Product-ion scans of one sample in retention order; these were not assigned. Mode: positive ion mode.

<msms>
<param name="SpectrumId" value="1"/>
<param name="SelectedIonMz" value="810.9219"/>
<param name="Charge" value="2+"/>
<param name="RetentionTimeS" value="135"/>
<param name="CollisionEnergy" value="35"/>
<mz>308.228 666.043 671.346 680.014 680.839 722.576 723.504 727.681 736.520 737.392 788.015 788.906 793.242 794.011 994.485 995.442 1065.517 1066.496 1164.449 1165.490 1221.518 1222.485</mz>
<intensity>2 13 3 48 8 15 4 6 100 13 18 3 9 4 3 2 7 5 19 9 9 4</intensity>
</msms>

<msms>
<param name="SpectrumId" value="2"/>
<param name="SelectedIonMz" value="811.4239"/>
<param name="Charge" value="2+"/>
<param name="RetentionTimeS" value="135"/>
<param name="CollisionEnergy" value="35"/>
<mz>308.281 439.160 456.188 666.370 671.463 679.743 680.477 681.358 722.889 727.852 728.572 736.764 737.459 788.474 793.655 1065.428 1066.536 1067.500 1164.560 1165.537 1166.539 1222.591</mz>
<intensity>4 2 3 15 3 10 56 5 16 4 3 100 37 24 12 7 7 2 6 19 7 6</intensity>
</msms>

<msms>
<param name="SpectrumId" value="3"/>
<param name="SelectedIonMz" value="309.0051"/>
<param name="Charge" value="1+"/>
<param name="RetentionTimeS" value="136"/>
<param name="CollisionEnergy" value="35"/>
<mz>174.995 175.966 202.008 203.007 209.097 210.126 239.019 244.197 245.083 246.089 265.950 266.902 280.082 281.046</mz>
<intensity>4 5 11 22 7 8 2 12 93 16 11 36 12 100</intensity>
</msms>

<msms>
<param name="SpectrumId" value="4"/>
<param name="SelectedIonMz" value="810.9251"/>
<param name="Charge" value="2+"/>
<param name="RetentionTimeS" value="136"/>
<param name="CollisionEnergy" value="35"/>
<mz>665.872 666.506 671.365 679.864 680.552 722.589 727.405 728.109 736.347 737.009 788.090 793.221 794.063 801.590 994.448 995.383 1065.475 1066.535 1164.480 1165.479 1221.527 1222.489</mz>
<intensity>18 9 4 48 41 27 5 6 100 76 34 16 5 4 7 4 14 6 30 13 13 7</intensity>
</msms>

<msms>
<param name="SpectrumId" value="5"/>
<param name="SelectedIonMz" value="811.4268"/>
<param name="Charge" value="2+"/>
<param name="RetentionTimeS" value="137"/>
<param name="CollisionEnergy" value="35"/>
<mz>308.301 666.074 666.955 680.232 680.941 722.830 723.550 728.232 736.865 788.369 789.002 793.626 794.449 802.352 995.375 1065.422 1066.402 1164.522 1165.493 1166.563 1221.607 1222.573</mz>
<intensity>4 9 3 42 11 6 3 4 100 14 8 6 3 3 4 4 6 6 13 5 4 6</intensity>
</msms>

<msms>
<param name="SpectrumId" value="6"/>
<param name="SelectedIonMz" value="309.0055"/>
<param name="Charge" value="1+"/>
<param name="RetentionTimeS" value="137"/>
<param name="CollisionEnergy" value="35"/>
<mz>174.999 176.015 181.113 202.010 203.071 209.079 210.095 244.171 245.061 246.099 265.916 266.941 280.006 281.045</mz>
<intensity>5 5 2 10 21 10 9 9 86 13 12 35 12 100</intensity>
</msms>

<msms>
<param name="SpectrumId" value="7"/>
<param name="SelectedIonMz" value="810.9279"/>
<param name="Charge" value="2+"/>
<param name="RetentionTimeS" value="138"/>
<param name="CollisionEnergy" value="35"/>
<mz>456.219 665.804 666.443 679.810 680.418 722.604 727.659 736.537 737.405 780.164 787.854 788.537 793.155 793.923 801.631 994.428 1065.452 1066.462 1164.516 1165.572 1221.466 1222.525</mz>
<intensity>3 8 6 27 25 14 5 100 8 2 10 9 6 3 3 5 7 4 18 9 7 5</intensity>
</msms>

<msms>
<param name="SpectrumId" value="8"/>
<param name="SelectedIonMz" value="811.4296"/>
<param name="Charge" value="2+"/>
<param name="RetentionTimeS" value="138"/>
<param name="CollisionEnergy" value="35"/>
<mz>308.352 439.147 665.773 666.514 680.252 680.981 722.826 723.672 728.091 736.782 737.554 788.544 793.358 794.166 802.273 1065.383 1066.408 1164.379 1165.492 1166.543 1221.756 1222.558</mz>
<intensity>3 3 4 12 47 20 11 6 9 100 35 25 5 6 5 4 10 8 21 6 5 6</intensity>
</msms>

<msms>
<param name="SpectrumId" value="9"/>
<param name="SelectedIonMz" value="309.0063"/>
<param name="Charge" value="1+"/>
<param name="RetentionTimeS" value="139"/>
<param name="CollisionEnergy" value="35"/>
<mz>174.988 176.072 181.135 201.999 203.002 209.191 210.174 223.963 239.058 244.156 245.073 246.148 265.982 266.968 280.219 281.066 282.120</mz>
<intensity>6 6 2 11 20 8 7 2 3 9 90 15 12 37 9 100 4</intensity>
</msms>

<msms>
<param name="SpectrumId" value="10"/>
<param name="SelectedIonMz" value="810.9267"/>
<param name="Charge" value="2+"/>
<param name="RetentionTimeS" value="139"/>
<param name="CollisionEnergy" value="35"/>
<mz>439.260 665.841 666.574 679.836 680.518 722.582 727.682 736.300 737.061 788.119 788.928 792.761 793.559 801.628 994.380 995.331 1065.484 1066.597 1164.560 1165.552 1221.449 1222.504</mz>
<intensity>3 13 14 51 41 23 6 100 100 47 5 6 11 8 7 5 14 9 26 20 14 11</intensity>
</msms>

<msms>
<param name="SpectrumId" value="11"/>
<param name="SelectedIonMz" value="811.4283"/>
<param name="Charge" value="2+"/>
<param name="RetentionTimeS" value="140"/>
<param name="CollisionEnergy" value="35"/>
<mz>666.184 666.828 680.209 680.913 722.816 723.577 728.065 736.796 737.450 788.351 789.093 793.677 802.146 994.478 995.411 1065.424 1066.488 1164.543 1165.526 1166.498 1222.537 1223.505</mz>
<intensity>16 3 49 20 14 6 6 100 32 16 5 8 3 3 3 5 6 8 19 7 7 3</intensity>
</msms>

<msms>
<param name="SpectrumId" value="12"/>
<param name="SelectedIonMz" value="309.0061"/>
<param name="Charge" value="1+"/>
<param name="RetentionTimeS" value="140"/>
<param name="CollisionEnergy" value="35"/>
<mz>174.970 175.984 181.099 202.073 203.110 209.104 210.184 244.163 245.084 246.159 265.917 267.014 279.989 281.020 282.105</mz>
<intensity>4 6 4 12 22 8 9 11 89 17 11 33 10 100 3</intensity>
</msms>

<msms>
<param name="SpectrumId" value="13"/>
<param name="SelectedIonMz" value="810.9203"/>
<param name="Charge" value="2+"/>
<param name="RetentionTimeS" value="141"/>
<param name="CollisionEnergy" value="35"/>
<mz>308.184 666.098 680.026 680.856 722.682 727.584 728.656 736.524 737.366 788.007 788.975 793.142 793.913 802.087 994.362 1065.524 1066.609 1164.498 1165.536 1166.554 1221.492 1222.579</mz>
<intensity>3 12 45 7 9 3 3 100 12 17 3 8 2 3 4 8 4 17 9 2 6 3</intensity>
</msms>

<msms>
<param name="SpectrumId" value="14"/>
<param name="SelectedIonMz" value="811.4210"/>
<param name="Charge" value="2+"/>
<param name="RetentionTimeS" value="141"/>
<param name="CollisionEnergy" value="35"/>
<mz>308.135 666.249 666.903 680.218 681.012 722.499 723.159 727.701 728.348 736.787 737.483 788.541 793.345 794.056 995.449 1065.385 1066.459 1164.692 1165.527 1166.526 1221.648 1222.543</mz>
<intensity>3 13 5 50 17 4 17 4 5 100 32 24 6 7 4 5 8 10 20 6 4 8</intensity>
</msms>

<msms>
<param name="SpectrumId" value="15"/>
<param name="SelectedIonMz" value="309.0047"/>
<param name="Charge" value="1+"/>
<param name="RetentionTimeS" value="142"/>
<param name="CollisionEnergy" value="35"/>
<mz>175.021 176.011 181.032 202.024 202.983 209.153 210.180 244.207 245.048 246.099 266.046 267.007 280.113 281.018</mz>
<intensity>5 5 3 10 20 8 9 13 86 15 15 30 12 100</intensity>
</msms>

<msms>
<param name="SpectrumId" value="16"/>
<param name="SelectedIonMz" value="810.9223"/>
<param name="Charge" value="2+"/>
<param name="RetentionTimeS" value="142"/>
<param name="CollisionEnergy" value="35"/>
<mz>308.097 456.172 538.305 666.055 679.850 680.500 722.263 722.920 727.717 736.527 737.382 788.076 788.954 793.097 793.897 994.344 1065.417 1066.420 1164.482 1165.531 1221.578 1222.607</mz>
<intensity>3 3 2 14 36 24 8 7 4 100 8 18 3 10 4 5 7 5 17 9 7 5</intensity>
</msms>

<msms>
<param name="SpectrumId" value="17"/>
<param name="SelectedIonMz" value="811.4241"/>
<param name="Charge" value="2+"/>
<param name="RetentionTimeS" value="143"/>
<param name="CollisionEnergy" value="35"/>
<mz>666.248 667.043 680.405 681.511 722.833 723.578 727.972 736.935 737.949 788.269 789.005 793.597 802.062 995.417 1065.475 1066.569 1067.530 1164.424 1165.501 1166.584 1221.385 1222.543</mz>
<intensity>10 4 51 4 14 3 6 100 4 14 9 7 4 4 3 6 2 8 18 5 4 10</intensity>
</msms>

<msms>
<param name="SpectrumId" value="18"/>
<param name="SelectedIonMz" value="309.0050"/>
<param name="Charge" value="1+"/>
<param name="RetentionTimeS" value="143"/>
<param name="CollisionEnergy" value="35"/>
<mz>174.959 176.038 181.082 202.002 203.054 209.187 210.105 238.923 244.151 245.065 246.138 266.032 267.060 280.247 281.042 282.060</mz>
<intensity>4 6 2 10 21 10 11 3 12 94 15 11 34 15 100 5</intensity>
</msms>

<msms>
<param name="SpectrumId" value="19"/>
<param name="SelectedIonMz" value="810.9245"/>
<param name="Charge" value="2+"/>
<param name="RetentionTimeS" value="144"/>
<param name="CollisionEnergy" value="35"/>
<mz>308.195 456.347 538.249 666.094 680.137 722.574 727.753 736.548 737.391 788.058 792.942 793.556 994.415 995.544 1065.435 1066.405 1164.545 1165.526 1221.547 1222.535</mz>
<intensity>3 2 2 15 56 11 7 100 12 20 5 5 4 2 7 4 16 11 8 4</intensity>
</msms>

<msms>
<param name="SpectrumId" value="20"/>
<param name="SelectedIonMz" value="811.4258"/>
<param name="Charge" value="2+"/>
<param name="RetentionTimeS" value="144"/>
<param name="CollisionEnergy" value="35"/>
<mz>666.199 667.049 680.171 680.945 722.773 723.524 728.125 736.945 737.868 788.512 793.648 794.474 802.022 994.356 995.465 1065.456 1066.510 1164.463 1165.540 1166.498 1222.518 1223.556</mz>
<intensity>8 5 42 14 10 4 5 100 5 17 6 3 3 3 4 3 5 8 15 5 5 3</intensity>
</msms>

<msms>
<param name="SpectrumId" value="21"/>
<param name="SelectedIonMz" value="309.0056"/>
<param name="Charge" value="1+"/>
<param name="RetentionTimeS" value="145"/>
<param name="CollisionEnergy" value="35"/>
<mz>175.082 176.077 181.170 201.981 202.997 209.097 210.119 217.037 239.015 244.189 245.053 246.111 265.916 266.947 280.109 280.998</mz>
<intensity>4 5 2 10 21 8 9 2 2 15 92 13 11 30 12 100</intensity>
</msms>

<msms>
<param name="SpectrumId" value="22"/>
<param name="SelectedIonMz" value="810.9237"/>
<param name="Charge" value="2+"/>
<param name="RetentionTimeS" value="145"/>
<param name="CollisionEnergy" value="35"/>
<mz>308.119 665.782 666.405 679.783 680.495 722.343 723.097 727.694 736.528 737.483 780.134 787.837 788.525 793.229 801.511 994.430 1065.462 1066.513 1164.536 1165.574 1221.551 1222.553</mz>
<intensity>2 7 5 29 27 6 5 4 100 8 2 9 6 6 2 4 8 3 17 7 6 3</intensity>
</msms>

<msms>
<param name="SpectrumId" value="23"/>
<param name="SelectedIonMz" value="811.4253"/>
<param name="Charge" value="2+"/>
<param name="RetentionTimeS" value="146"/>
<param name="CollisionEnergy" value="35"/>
<mz>666.284 667.030 680.412 681.419 722.844 723.555 728.087 736.781 737.421 788.548 793.605 794.565 801.961 995.466 1065.449 1066.441 1067.527 1164.469 1165.541 1166.529 1222.500 1223.440</mz>
<intensity>15 2 64 4 11 4 7 100 28 25 11 4 3 4 4 10 3 8 18 7 9 3</intensity>
</msms>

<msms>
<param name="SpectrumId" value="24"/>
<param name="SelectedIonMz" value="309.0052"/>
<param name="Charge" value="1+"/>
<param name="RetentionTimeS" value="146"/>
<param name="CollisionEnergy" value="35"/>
<mz>174.951 175.992 181.119 201.986 203.021 209.043 210.188 224.015 239.032 244.155 245.092 246.122 265.922 266.960 280.182 281.066</mz>
<intensity>5 7 4 13 21 13 10 2 3 10 99 14 12 37 17 100</intensity>
</msms>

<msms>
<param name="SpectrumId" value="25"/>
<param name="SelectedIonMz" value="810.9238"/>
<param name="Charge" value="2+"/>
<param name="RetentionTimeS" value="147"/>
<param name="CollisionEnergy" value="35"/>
<mz>308.229 439.203 666.043 679.832 680.465 722.604 723.306 727.985 736.324 737.023 788.112 788.906 792.929 793.605 802.048 994.439 1065.480 1066.523 1164.537 1165.423 1221.669 1222.628</mz>
<intensity>4 3 24 45 44 16 5 9 100 86 28 6 12 11 5 7 13 8 26 17 11 7</intensity>
</msms>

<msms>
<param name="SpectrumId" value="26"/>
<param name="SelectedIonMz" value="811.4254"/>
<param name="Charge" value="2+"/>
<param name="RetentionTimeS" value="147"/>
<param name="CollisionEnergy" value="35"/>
<mz>666.214 666.887 680.223 680.990 722.781 723.448 728.061 736.763 737.472 788.324 789.034 793.362 794.058 802.041 995.323 1065.436 1066.505 1164.403 1165.475 1166.424 1221.466 1222.544</mz>
<intensity>13 3 53 18 11 5 10 100 36 16 8 8 9 4 4 5 7 8 18 8 4 7</intensity>
</msms>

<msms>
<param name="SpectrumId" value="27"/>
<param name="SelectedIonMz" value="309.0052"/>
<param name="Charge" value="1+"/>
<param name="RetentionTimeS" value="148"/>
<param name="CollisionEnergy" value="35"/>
<mz>175.076 176.106 181.195 201.995 203.090 209.084 210.161 217.140 239.073 244.096 245.055 246.041 265.966 266.951 280.086 280.983</mz>
<intensity>5 5 3 12 22 10 10 2 3 8 91 13 12 36 12 100</intensity>
</msms>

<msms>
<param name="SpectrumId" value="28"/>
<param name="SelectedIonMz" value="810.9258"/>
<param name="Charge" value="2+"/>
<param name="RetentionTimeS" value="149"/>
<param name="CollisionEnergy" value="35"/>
<mz>308.315 666.080 671.145 680.014 680.936 722.602 723.320 727.746 736.294 737.004 788.089 789.040 793.550 801.516 994.305 995.331 1065.468 1066.411 1164.478 1165.530 1221.523 1222.505</mz>
<intensity>5 29 4 91 9 25 5 10 100 88 34 4 17 5 5 5 11 9 33 14 14 6</intensity>
</msms>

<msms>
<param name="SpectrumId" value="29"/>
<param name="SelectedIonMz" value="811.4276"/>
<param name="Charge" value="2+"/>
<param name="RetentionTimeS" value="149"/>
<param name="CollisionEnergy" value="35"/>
<mz>665.718 666.497 680.230 680.971 722.822 723.552 727.891 728.557 736.792 737.473 788.560 793.263 794.029 802.154 995.482 1065.480 1066.482 1164.642 1165.565 1166.503 1222.590 1223.554</mz>
<intensity>3 15 52 17 12 5 4 4 100 36 24 5 9 4 5 5 7 11 18 6 8 3</intensity>
</msms>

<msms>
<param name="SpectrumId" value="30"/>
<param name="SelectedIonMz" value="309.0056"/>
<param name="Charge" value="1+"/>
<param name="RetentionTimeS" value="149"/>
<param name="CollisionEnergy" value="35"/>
<mz>175.105 176.007 201.963 203.046 209.102 210.064 238.226 244.060 245.070 246.108 265.959 266.924 280.150 280.992 281.988</mz>
<intensity>5 6 10 21 9 12 2 10 88 13 11 36 13 100 3</intensity>
</msms>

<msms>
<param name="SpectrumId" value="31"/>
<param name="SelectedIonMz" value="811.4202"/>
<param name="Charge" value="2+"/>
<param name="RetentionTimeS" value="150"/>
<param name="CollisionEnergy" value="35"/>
<mz>665.848 666.560 679.961 680.620 722.856 723.590 727.778 728.407 736.898 737.998 788.509 793.297 794.046 994.480 995.416 1065.457 1066.481 1164.511 1165.534 1166.531 1221.482 1222.503</mz>
<intensity>3 10 17 37 13 2 2 2 100 3 19 5 6 2 2 4 6 8 13 4 3 6</intensity>
</msms>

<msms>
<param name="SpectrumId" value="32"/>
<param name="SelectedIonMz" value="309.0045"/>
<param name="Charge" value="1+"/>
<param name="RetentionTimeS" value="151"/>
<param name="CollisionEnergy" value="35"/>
<mz>175.073 176.009 181.084 202.029 202.995 209.134 210.182 216.978 244.191 245.034 246.066 266.019 266.945 279.928 280.996</mz>
<intensity>4 5 2 12 19 7 11 2 13 86 12 13 28 8 100</intensity>
</msms>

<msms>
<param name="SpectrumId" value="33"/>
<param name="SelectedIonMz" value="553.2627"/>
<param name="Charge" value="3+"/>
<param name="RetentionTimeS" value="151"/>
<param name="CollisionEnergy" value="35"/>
<mz>425.867 451.554 456.944 481.242 519.981 528.134 529.422 532.355 533.495 538.174 541.671 575.450 621.903 631.769 632.378 676.317 676.968 681.706 690.561 701.493 733.110 746.981</mz>
<intensity>16 14 11 16 11 12 14 11 15 14 30 25 25 25 14 19 20 14 100 18 28 14</intensity>
</msms>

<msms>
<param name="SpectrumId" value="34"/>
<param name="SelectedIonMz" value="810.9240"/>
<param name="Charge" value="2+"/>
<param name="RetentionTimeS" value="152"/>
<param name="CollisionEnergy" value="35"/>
<mz>456.228 538.355 665.997 679.754 680.549 722.286 722.943 727.692 736.268 736.979 787.816 788.448 793.193 793.944 994.421 995.505 1065.466 1066.512 1164.503 1165.547 1221.492 1222.557</mz>
<intensity>5 5 24 54 45 15 9 6 100 84 17 19 13 5 6 5 12 7 26 15 12 7</intensity>
</msms>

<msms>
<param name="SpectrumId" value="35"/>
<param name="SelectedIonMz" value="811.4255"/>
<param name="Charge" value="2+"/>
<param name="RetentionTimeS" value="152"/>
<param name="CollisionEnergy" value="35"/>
<mz>666.221 666.952 680.212 680.962 722.729 723.455 727.985 736.752 737.481 788.273 788.939 793.725 801.883 994.402 995.409 1065.560 1066.483 1164.516 1165.523 1166.514 1221.570 1222.561</mz>
<intensity>11 3 50 14 12 3 6 100 33 17 8 11 4 4 4 5 7 10 16 5 3 8</intensity>
</msms>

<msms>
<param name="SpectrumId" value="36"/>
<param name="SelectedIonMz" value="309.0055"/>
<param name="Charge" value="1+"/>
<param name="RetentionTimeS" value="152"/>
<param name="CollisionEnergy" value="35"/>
<mz>175.094 176.063 181.012 202.041 203.028 209.064 210.196 244.251 245.055 246.144 265.956 266.943 280.011 280.991</mz>
<intensity>4 5 3 10 19 8 8 15 79 12 9 32 11 100</intensity>
</msms>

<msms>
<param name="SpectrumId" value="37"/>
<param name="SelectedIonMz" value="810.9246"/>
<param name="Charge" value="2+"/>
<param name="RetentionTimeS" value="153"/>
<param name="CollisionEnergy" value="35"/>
<mz>308.255 666.002 679.798 680.447 722.440 723.110 727.648 736.310 736.955 787.835 788.459 792.728 793.439 801.650 994.414 1065.417 1066.472 1164.545 1165.466 1221.578 1222.652 1358.595</mz>
<intensity>4 23 50 44 18 11 5 100 91 18 20 3 10 5 7 14 8 30 20 13 6 3</intensity>
</msms>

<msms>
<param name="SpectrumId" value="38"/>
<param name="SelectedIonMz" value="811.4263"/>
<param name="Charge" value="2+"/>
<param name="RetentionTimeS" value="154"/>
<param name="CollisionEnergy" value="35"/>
<mz>666.258 666.936 680.389 681.430 722.820 723.461 727.980 736.945 737.921 788.294 789.091 793.606 995.449 1065.323 1066.404 1067.467 1164.547 1165.548 1166.505 1221.520 1222.572 1223.662</mz>
<intensity>13 4 59 3 9 7 4 100 7 16 10 9 3 4 6 3 6 20 7 4 8 3</intensity>
</msms>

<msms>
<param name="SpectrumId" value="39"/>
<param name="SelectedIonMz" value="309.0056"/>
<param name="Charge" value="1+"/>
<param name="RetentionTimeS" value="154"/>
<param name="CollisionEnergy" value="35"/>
<mz>174.988 176.063 181.204 201.995 203.082 209.090 210.107 238.986 244.055 245.075 246.092 265.929 267.028 280.106 281.022 282.054</mz>
<intensity>5 7 3 13 23 8 9 2 11 98 17 13 40 14 100 2</intensity>
</msms>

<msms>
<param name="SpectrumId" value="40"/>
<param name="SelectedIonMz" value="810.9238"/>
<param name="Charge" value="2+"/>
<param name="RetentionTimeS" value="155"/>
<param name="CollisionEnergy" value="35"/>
<mz>421.226 456.308 666.117 680.003 680.945 722.631 727.504 728.567 736.583 737.489 779.393 788.128 793.180 793.998 801.754 994.497 1065.401 1066.447 1164.513 1165.556 1221.409 1222.405</mz>
<intensity>2 3 14 52 8 19 5 2 100 9 3 21 9 3 3 5 7 5 20 11 8 4</intensity>
</msms>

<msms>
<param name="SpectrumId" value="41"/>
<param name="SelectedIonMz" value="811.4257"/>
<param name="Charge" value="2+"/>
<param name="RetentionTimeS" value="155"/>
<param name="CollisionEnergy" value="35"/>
<mz>538.240 666.208 666.979 680.182 680.851 681.509 722.935 728.491 736.769 737.502 788.510 789.429 793.675 802.271 995.368 1065.419 1066.458 1164.797 1165.577 1166.548 1222.438 1223.559</mz>
<intensity>3 13 3 44 14 3 13 5 100 32 26 4 10 6 3 3 8 9 15 6 7 4</intensity>
</msms>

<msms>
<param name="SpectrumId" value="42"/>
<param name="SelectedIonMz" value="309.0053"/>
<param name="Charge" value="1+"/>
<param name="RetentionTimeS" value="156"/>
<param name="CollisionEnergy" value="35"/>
<mz>175.012 176.075 181.060 201.998 203.083 209.074 210.144 244.130 245.069 246.111 265.924 267.042 280.023 281.041</mz>
<intensity>5 5 3 10 23 8 9 10 90 12 10 30 10 100</intensity>
</msms>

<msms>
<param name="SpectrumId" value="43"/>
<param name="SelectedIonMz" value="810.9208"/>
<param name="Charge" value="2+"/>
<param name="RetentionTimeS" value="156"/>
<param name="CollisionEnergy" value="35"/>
<mz>308.310 666.137 680.058 680.909 722.552 727.664 728.392 736.561 737.444 788.058 788.959 792.894 793.520 802.021 994.420 1065.421 1066.398 1164.427 1165.458 1166.533 1221.546 1222.480</mz>
<intensity>2 12 52 4 14 4 3 100 7 18 3 2 6 2 4 6 3 15 9 3 8 3</intensity>
</msms>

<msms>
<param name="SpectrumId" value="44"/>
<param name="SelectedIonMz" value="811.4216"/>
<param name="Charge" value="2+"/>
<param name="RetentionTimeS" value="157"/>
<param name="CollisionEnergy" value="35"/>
<mz>666.447 680.418 722.975 728.076 736.403 737.050 738.083 788.410 789.115 793.469 794.120 795.184 801.956 995.535 1065.469 1066.484 1164.449 1165.572 1166.416 1221.793 1222.591 1359.339</mz>
<intensity>17 68 18 7 19 100 3 18 4 6 7 2 3 3 4 8 8 16 5 4 6 2</intensity>
</msms>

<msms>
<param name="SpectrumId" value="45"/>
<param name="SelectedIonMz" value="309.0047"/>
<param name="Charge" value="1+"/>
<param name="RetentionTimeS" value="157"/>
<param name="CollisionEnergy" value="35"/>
<mz>175.076 176.093 181.130 202.079 203.084 209.261 210.240 217.008 239.068 244.007 245.056 246.134 265.888 266.931 279.974 280.984 282.046</mz>
<intensity>5 6 2 13 26 8 7 3 2 11 86 15 14 36 12 100 5</intensity>
</msms>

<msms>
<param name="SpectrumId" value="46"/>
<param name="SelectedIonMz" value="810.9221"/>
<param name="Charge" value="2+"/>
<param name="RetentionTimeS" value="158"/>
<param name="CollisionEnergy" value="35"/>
<mz>456.239 666.105 680.100 722.566 723.383 727.695 728.625 736.332 736.974 788.033 788.874 793.182 793.962 801.441 994.438 1065.483 1066.533 1164.467 1165.591 1166.625 1221.540 1222.616</mz>
<intensity>4 23 82 18 6 6 3 100 84 27 8 14 4 5 5 16 8 24 17 3 12 7</intensity>
</msms>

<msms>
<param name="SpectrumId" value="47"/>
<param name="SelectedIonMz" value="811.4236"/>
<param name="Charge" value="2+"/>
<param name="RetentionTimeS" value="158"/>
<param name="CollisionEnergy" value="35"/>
<mz>308.264 666.147 666.993 680.184 680.984 723.057 728.124 736.764 737.503 788.477 793.215 794.057 802.253 995.486 1065.378 1066.370 1067.519 1164.459 1165.564 1166.610 1221.523 1222.555</mz>
<intensity>3 12 6 51 19 18 8 100 35 29 5 10 4 4 4 8 3 7 20 7 4 10</intensity>
</msms>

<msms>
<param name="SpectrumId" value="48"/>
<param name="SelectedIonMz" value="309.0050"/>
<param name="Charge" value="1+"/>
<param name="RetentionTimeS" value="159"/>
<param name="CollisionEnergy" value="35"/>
<mz>175.074 176.077 181.184 202.015 203.011 209.101 210.178 244.236 245.048 246.128 265.900 267.026 280.016 281.021</mz>
<intensity>5 4 3 12 20 8 11 11 87 14 9 31 10 100</intensity>
</msms>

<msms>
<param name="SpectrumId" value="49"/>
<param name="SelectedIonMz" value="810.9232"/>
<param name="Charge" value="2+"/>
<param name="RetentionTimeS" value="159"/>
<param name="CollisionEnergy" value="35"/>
<mz>308.225 456.344 538.326 666.055 679.998 680.917 722.577 727.562 736.314 736.962 788.057 793.083 793.943 801.596 994.344 1065.518 1066.480 1164.484 1165.516 1166.648 1221.504 1222.515</mz>
<intensity>6 4 4 19 79 10 21 7 100 78 30 11 5 6 8 11 7 26 15 3 16 6</intensity>
</msms>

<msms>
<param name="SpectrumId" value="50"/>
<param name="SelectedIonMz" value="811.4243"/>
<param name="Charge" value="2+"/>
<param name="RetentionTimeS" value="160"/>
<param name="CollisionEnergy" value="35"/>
<mz>308.207 665.698 666.467 680.382 681.449 722.823 723.515 728.016 736.931 737.922 788.482 793.626 794.500 802.123 995.346 1065.427 1066.463 1164.632 1165.558 1166.545 1221.565 1222.548</mz>
<intensity>2 3 11 47 4 11 3 4 100 4 20 9 2 3 3 3 7 7 14 4 3 7</intensity>
</msms>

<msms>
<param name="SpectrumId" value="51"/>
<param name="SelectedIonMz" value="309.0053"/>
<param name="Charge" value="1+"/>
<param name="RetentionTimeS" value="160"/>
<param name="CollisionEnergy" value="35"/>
<mz>174.998 176.026 181.094 201.895 202.999 209.133 210.125 238.968 244.077 245.080 246.148 265.996 266.935 268.014 280.232 281.082 282.151</mz>
<intensity>5 4 3 12 22 11 9 2 10 89 14 14 32 2 12 100 3</intensity>
</msms>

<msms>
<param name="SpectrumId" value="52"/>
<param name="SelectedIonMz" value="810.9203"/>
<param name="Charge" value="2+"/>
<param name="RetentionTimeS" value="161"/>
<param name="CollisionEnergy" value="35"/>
<mz>308.230 456.121 666.024 680.014 680.936 722.531 727.994 736.550 737.420 788.090 789.035 792.954 793.800 801.771 994.430 1065.396 1066.563 1164.531 1165.497 1166.568 1221.436 1222.605</mz>
<intensity>2 2 10 47 5 12 8 100 13 15 3 5 6 3 4 7 4 17 11 3 7 5</intensity>
</msms>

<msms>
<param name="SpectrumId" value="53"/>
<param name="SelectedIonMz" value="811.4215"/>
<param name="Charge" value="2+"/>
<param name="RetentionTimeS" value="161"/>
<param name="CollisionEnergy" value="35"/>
<mz>308.168 456.230 666.257 679.927 680.685 722.974 727.709 728.398 736.773 737.498 788.374 788.988 793.643 802.078 994.463 995.459 1065.432 1066.432 1164.459 1165.507 1166.532 1222.532</mz>
<intensity>3 3 18 14 58 17 3 7 100 36 21 6 12 9 3 3 5 8 8 23 7 8</intensity>
</msms>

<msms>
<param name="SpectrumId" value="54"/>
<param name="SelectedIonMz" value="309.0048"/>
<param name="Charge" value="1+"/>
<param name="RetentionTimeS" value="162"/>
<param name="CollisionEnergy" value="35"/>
<mz>175.009 176.057 181.110 202.042 203.013 209.227 210.167 223.752 244.027 245.047 246.014 265.954 267.027 280.082 281.019 282.088</mz>
<intensity>5 5 4 11 17 7 9 2 12 88 14 14 34 12 100 5</intensity>
</msms>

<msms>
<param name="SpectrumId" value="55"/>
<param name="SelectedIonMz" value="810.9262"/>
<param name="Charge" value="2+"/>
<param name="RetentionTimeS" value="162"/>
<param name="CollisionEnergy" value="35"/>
<mz>456.209 666.188 679.800 680.455 722.420 723.071 727.926 736.500 737.382 779.808 788.066 788.938 792.733 793.510 994.386 1065.463 1066.527 1164.539 1165.509 1166.557 1221.516 1222.564</mz>
<intensity>3 19 30 24 9 10 5 100 11 2 18 3 3 7 4 7 4 17 11 3 7 5</intensity>
</msms>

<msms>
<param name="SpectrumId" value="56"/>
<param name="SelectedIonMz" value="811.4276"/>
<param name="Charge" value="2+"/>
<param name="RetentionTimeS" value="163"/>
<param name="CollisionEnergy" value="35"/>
<mz>308.283 666.196 666.903 671.791 679.796 680.467 722.897 728.024 736.917 737.914 788.502 793.301 794.033 802.013 995.443 1065.393 1066.547 1164.458 1165.494 1166.607 1221.754 1222.563</mz>
<intensity>3 12 3 3 9 42 14 4 100 4 22 6 4 4 3 3 6 7 14 5 5 5</intensity>
</msms>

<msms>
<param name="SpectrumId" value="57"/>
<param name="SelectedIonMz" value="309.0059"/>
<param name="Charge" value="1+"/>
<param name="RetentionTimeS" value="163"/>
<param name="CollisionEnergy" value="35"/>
<mz>175.029 176.075 181.197 201.999 203.088 209.208 210.071 217.152 239.039 244.100 245.059 246.131 265.936 266.946 280.223 281.062</mz>
<intensity>4 5 4 14 24 10 8 2 3 11 100 15 12 34 15 100</intensity>
</msms>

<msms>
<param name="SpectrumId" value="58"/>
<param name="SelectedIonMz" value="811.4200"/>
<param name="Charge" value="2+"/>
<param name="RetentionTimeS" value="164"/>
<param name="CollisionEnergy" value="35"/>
<mz>666.267 667.101 680.243 680.996 722.761 728.199 736.943 737.907 788.283 788.963 793.653 794.529 802.198 994.514 995.423 1065.413 1066.549 1164.555 1165.567 1166.690 1221.551 1222.542</mz>
<intensity>12 2 42 13 9 5 100 7 12 11 5 3 5 4 3 3 7 8 12 4 3 8</intensity>
</msms>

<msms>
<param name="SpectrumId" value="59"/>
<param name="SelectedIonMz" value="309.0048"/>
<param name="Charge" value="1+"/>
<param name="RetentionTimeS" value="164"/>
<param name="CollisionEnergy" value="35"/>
<mz>175.043 176.065 181.091 202.022 202.998 209.090 210.057 244.081 245.059 246.124 266.006 266.998 279.994 281.032 282.091</mz>
<intensity>5 6 4 11 21 9 10 12 84 12 15 30 10 100 3</intensity>
</msms>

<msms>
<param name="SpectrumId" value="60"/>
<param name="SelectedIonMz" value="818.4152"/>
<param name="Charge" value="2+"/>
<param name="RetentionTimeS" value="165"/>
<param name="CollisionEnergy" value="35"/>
<mz>472.344 571.374 666.021 680.008 688.052 722.351 736.303 736.974 744.507 777.784 778.429 786.561 801.165 808.412 994.362 1065.454 1066.519 1164.579 1165.646 1221.544 1222.504 1358.538</mz>
<intensity>8 6 21 48 5 8 50 20 15 36 14 100 15 6 9 18 6 38 13 13 6 7</intensity>
</msms>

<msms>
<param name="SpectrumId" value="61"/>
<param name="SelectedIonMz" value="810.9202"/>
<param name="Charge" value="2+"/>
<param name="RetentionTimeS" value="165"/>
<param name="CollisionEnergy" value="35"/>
<mz>308.269 456.233 666.002 680.041 680.906 722.577 727.692 736.300 736.987 788.022 788.830 793.142 793.940 801.723 994.476 995.432 1065.468 1066.403 1164.446 1165.497 1221.551 1222.558</mz>
<intensity>7 4 18 90 11 17 9 100 99 31 4 13 8 5 6 5 12 7 29 14 12 6</intensity>
</msms>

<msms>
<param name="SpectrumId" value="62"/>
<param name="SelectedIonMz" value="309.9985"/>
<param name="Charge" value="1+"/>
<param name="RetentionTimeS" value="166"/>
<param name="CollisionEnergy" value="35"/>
<mz>174.920 177.085 201.981 203.922 208.146 209.089 210.188 211.045 239.987 244.115 246.078 247.086 268.021 282.016</mz>
<intensity>3 6 11 20 5 8 4 2 3 29 60 8 50 100</intensity>
</msms>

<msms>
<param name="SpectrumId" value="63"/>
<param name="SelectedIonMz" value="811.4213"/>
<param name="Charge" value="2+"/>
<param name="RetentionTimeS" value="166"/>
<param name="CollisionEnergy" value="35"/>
<mz>308.195 666.191 667.029 680.236 680.949 722.847 723.641 727.781 728.548 736.947 788.567 793.194 794.014 802.447 995.481 1065.330 1066.445 1164.630 1165.596 1166.572 1221.458 1222.468</mz>
<intensity>3 12 3 36 10 11 3 3 3 100 17 3 6 3 2 2 5 9 13 5 3 7</intensity>
</msms>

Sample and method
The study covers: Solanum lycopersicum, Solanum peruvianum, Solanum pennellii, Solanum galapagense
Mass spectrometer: LTQ-FT (Thermo Fisher Scientific)
Sample: tissue: fruit; cultivar: LA0716; organism: Solanum pennellii
Data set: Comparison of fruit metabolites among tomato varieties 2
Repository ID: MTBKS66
